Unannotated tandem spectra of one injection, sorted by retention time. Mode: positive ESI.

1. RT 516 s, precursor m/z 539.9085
strong (>30%): 173.1538 231.1945 539.9130
medium (5-30%): 115.1122 117.0898 233.1734 243.1742 269.7190 289.2373 298.7386

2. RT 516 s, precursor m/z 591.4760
strong (>30%): 233.1699 249.0583 568.9398 582.9510 583.4485 587.9150 588.3948 588.9100 589.3856 589.8771

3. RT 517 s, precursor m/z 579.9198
strong (>30%): 577.4461 577.9468 579.9249
medium (5-30%): 115.1121 173.1525 568.9323 569.4355 569.9344 571.4116 571.9158

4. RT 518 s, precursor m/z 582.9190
strong (>30%): 579.9265 580.4277 580.9318
medium (5-30%): 173.1518 254.2930 301.7161 571.4133 571.9147 572.4097 572.9077

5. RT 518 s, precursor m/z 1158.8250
strong (>30%): 314.7347 1156.7668

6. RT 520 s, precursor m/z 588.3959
strong (>30%): 115.1107 118.0956 173.1526 191.0184 247.0450 365.1509 405.1839 579.9051 582.9487 583.4550

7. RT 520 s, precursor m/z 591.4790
strong (>30%): 582.9482 588.3815 588.8872 589.3843 589.8818
medium (5-30%): 115.1109 173.1530 249.0630 583.4571 587.9124

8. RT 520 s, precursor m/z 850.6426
strong (>30%): 173.1537 231.1956 347.2809 850.6300
medium (5-30%): 115.1117 117.0896 175.1329 233.1767 289.2347 848.6279

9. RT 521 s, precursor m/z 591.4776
strong (>30%): 588.3850 588.8881 589.3799 589.8808
medium (5-30%): 115.1119 173.1530 231.1953 582.9478 583.4547 587.9100

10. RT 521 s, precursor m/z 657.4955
strong (>30%): 337.2722 339.2889 601.5195 602.5220 619.5297
medium (5-30%): 117.0911 175.1339 338.2735 340.2932 620.5328

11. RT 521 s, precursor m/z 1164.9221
strong (>30%): 1159.7880 1160.7908 1161.8062
medium (5-30%): 99.0807 115.1094 116.0798 117.0908 173.1544 231.1911 1162.8214

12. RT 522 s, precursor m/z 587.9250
strong (>30%): 173.1528 231.1931 247.0453 307.1063 481.2249 579.3965 579.8966 580.4053 582.9535 583.4474

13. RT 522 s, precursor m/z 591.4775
strong (>30%): 173.1517 231.1930 582.9500 587.9116 588.3805 588.8854 589.3813 589.8799
medium (5-30%): 579.9019 583.4508

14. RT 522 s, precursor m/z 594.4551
strong (>30%): 591.4608 591.9640 592.4651
medium (5-30%): 115.1114 568.9311 569.4418 582.9502 590.8837 591.3844 591.8868

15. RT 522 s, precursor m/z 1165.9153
strong (>30%): 1165.8992
medium (5-30%): 115.1124 173.1531 225.2300 1153.3710 1160.7958 1161.7992 1162.8097
weak (<5%): 231.1920 347.2825

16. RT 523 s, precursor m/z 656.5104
strong (>30%): 175.1292 337.2737 339.2888 601.5185 602.5221 620.5322
medium (5-30%): 157.1207 619.5294 637.5370 654.5988

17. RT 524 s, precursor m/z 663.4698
strong (>30%): 327.0775 383.1388 439.2037 607.3876 661.4510
medium (5-30%): 251.0461 384.1387 495.2648 608.3919 661.9535

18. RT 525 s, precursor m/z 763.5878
strong (>30%): 173.1530 231.1955 289.2360
medium (5-30%): 115.1121 117.0906 175.1318 232.1967 233.1741 291.2171 347.2771

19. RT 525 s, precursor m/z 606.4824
strong (>30%): 115.1103 117.0899 173.1528 597.9542 598.4568 598.9570
medium (5-30%): 123.0437 231.1940 298.7403 600.4313

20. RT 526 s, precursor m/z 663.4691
strong (>30%): 327.0767 383.1403 439.2036 607.3930 661.4493 661.9522
medium (5-30%): 115.1124 117.0918 328.0819 384.1417

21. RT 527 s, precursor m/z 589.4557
strong (>30%): 115.1115 117.0905 173.1533 175.1318 231.1940 233.1736 291.2165
medium (5-30%): 407.2999 587.7512 587.9108

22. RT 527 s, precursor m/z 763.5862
strong (>30%): 173.1528 231.1952
medium (5-30%): 115.1110 117.0905 175.1323 233.1732 289.2363 291.2159 347.2780 465.3385

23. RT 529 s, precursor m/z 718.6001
strong (>30%): 556.5290 557.5304
medium (5-30%): 252.2703 256.2616 282.2791 538.5137 540.5192 558.5344
weak (<5%): 300.2910 520.5176

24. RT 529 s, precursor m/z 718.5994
strong (>30%): 556.5278 557.5357
medium (5-30%): 117.0915 175.1349 233.1695 256.2600 264.2686 291.2124 300.2904 538.5186

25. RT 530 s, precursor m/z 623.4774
strong (>30%): 620.4832 620.9855 621.4860
medium (5-30%): 173.1520 597.9574 611.9662 612.4739 619.9083 620.4132 620.9128

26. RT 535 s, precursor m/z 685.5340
strong (>30%): 157.1179 175.1333 319.7424 606.9623 677.0084 677.5013 678.0107 682.4755 682.8998 683.4942

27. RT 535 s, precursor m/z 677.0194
strong (>30%): 117.0897 157.1213 184.0724 215.1621
medium (5-30%): 233.1767 235.1605 273.2021 290.7266 331.2491 612.4163

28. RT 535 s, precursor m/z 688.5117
strong (>30%): 685.5145 686.0167 686.5185
medium (5-30%): 157.1202 215.1625 233.1732 608.9365 611.4180 677.0099 677.4987

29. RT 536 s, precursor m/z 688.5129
strong (>30%): 685.5157 686.0156 686.5167
medium (5-30%): 157.1214 233.1748 611.4260 611.9218 676.9968 677.5035 678.5105

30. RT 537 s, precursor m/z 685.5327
strong (>30%): 115.0765 157.1221 233.1759 611.4203 676.9989 677.5060
medium (5-30%): 117.0910 215.1648 371.2387 683.4836

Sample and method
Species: Homo sapiens
Acquired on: maXis
Sample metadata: material: skin swab
Project: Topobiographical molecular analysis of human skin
